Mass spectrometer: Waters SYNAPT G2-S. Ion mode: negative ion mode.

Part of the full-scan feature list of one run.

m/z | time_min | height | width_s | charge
171.9465 | 0.99 | 6.1e2 | 20 | -
623.1027 | 0.99 | 2.1e2 | 32 | -
150.0427 | 1.10 | 4.6e2 | 12 | -
304.0729 | 1.10 | 4.4e2 | 20 | -
215.0534 | 1.18 | 7.8e2 | 16 | -
188.0462 | 1.18 | 6.5e2 | 28 | -
432.1136 | 1.18 | 5.0e2 | 21 | -
404.1556 | 1.18 | 4.1e2 | 20 | -
424.0313 | 1.18 | 3.5e2 | 20 | -
266.0624 | 1.24 | 6.9e2 | 16 | -
402.0386 | 1.24 | 5.8e2 | 32 | -
320.0522 | 1.24 | 3.9e2 | 21 | -
230.0125 | 1.24 | 3.2e2 | 20 | -
314.1228 | 1.32 | 5.3e2 | 16 | -
284.1123 | 1.32 | 4.7e2 | 20 | -
350.1008 | 1.32 | 4.6e2 | 20 | -
539.0255 | 1.32 | 3.0e2 | 28 | -
214.1089 | 1.32 | 2.4e2 | 16 | -
292.0774 | 1.38 | 7.4e2 | 20 | -
237.0910 | 1.38 | 6.4e2 | 23 | -
360.0662 | 1.38 | 6.4e2 | 16 | -
323.9794 | 1.38 | 5.8e2 | 25 | -
274.1300 | 1.38 | 4.7e2 | 20 | -
270.0964 | 1.38 | 4.3e2 | 20 | -
467.1428 | 1.38 | 3.9e2 | 16 | -
327.9549 | 1.38 | 3.7e2 | 48 | -
522.1810 | 1.38 | 3.3e2 | 15 | -
262.8573 | 1.38 | 1.4e2 | 23 | -
616.2483 | 1.46 | 6.9e2 | 15 | -
307.0039 | 1.46 | 4.8e2 | 36 | -
290.1012 | 1.46 | 4.6e2 | 28 | -
254.9263 | 1.46 | 3.3e2 | 40 | -
428.0544 | 1.46 | 3.1e2 | 28 | -
102.9563 | 1.46 | 2.4e2 | 15 | -
175.9599 | 1.46 | 1.8e2 | 16 | -
311.1688 | 1.51 | 3.0e2 | 60 | -
131.0350 | 1.51 | 2.9e2 | 23 | -
186.9387 | 1.51 | 2.4e2 | 23 | -
424.8197 | 1.51 | 2.4e2 | 20 | -
237.9092 | 1.51 | 2.1e2 | 33 | -
299.0651 | 1.57 | 6.0e2 | 15 | -
186.9293 | 1.57 | 4.9e2 | 36 | -
254.9171 | 1.57 | 3.3e2 | 112 | -
238.9311 | 1.57 | 3.0e2 | 20 | -
443.8639 | 1.57 | 2.5e2 | 20 | -
342.8747 | 1.57 | 2.4e2 | 23 | -
571.9988 | 1.65 | 3.1e2 | 20 | -
154.0617 | 1.65 | 3.0e2 | 48 | -
335.8910 | 1.65 | 2.0e2 | 23 | -
292.9864 | 1.71 | 2.3e2 | 40 | -
102.9486 | 1.71 | 2.0e2 | 64 | -
354.0744 | 1.79 | 2.9e2 | 20 | -
117.9354 | 1.79 | 2.8e2 | 89 | -
243.0452 | 1.84 | 4.8e2 | 15 | -
238.0745 | 1.84 | 3.6e2 | 15 | -
108.0198 | 1.84 | 1.9e2 | 20 | -
365.1356 | 1.92 | 6.5e2 | 36 | -
184.0607 | 1.92 | 4.6e2 | 20 | -
617.1538 | 1.92 | 2.4e2 | 64 | -
180.0667 | 1.98 | 4.7e2 | 25 | -
107.0497 | 1.98 | 2.5e2 | 40 | -
160.8924 | 1.98 | 2.4e2 | 56 | -
524.2796 | 2.04 | 7.4e2 | 16 | -
617.1352 | 2.04 | 6.5e2 | 20 | -
128.0352 | 2.04 | 6.0e2 | 23 | -
162.8934 | 2.04 | 3.4e2 | 124 | -
455.1012 | 2.04 | 2.7e2 | 33 | -
136.0397 | 2.04 | 1.9e2 | 48 | -
363.1191 | 2.12 | 7.0e2 | 16 | -
526.2952 | 2.12 | 2.6e2 | 25 | -
619.2897 | 2.18 | 6.8e2 | 32 | 1
345.1094 | 2.18 | 5.1e2 | 16 | -
452.2785 | 2.18 | 1.9e2 | 25 | -
337.0398 | 2.26 | 4.3e2 | 21 | -
597.3059 | 2.26 | 4.2e2 | 49 | -
376.0888 | 2.26 | 3.6e2 | 73 | -
480.3107 | 2.31 | 3.5e2 | 41 | 1
309.1026 | 2.31 | 3.4e2 | 45 | -
483.2750 | 2.31 | 2.1e2 | 20 | -
192.9286 | 2.31 | 2.0e2 | 25 | -
196.9209 | 2.31 | 2.0e2 | 45 | -
317.1151 | 2.39 | 5.9e2 | 20 | -
383.0856 | 2.39 | 2.6e2 | 20 | -
433.8756 | 2.39 | 2.4e2 | 36 | -
401.1827 | 2.39 | 2.3e2 | 28 | -
245.8959 | 2.45 | 2.1e2 | 44 | -
328.9065 | 2.45 | 1.7e2 | 20 | -
536.8851 | 2.45 | 1.5e2 | 28 | -
240.9030 | 2.51 | 3.3e2 | 48 | -
317.1275 | 2.51 | 3.0e2 | 20 | -
272.8815 | 2.51 | 2.0e2 | 64 | -
702.3986 | 2.51 | 2.0e2 | 41 | -
216.1240 | 2.59 | 5.6e2 | 25 | -
421.2273 | 2.59 | 1.7e2 | 48 | -
194.9054 | 2.64 | 6.8e2 | 318 | -
410.8610 | 2.64 | 2.9e2 | 60 | -
762.5089 | 2.64 | 2.8e2 | 56 | -
164.0349 | 2.72 | 3.7e2 | 16 | -
599.3262 | 2.72 | 3.4e2 | 28 | -
650.8712 | 2.72 | 3.0e2 | 41 | -
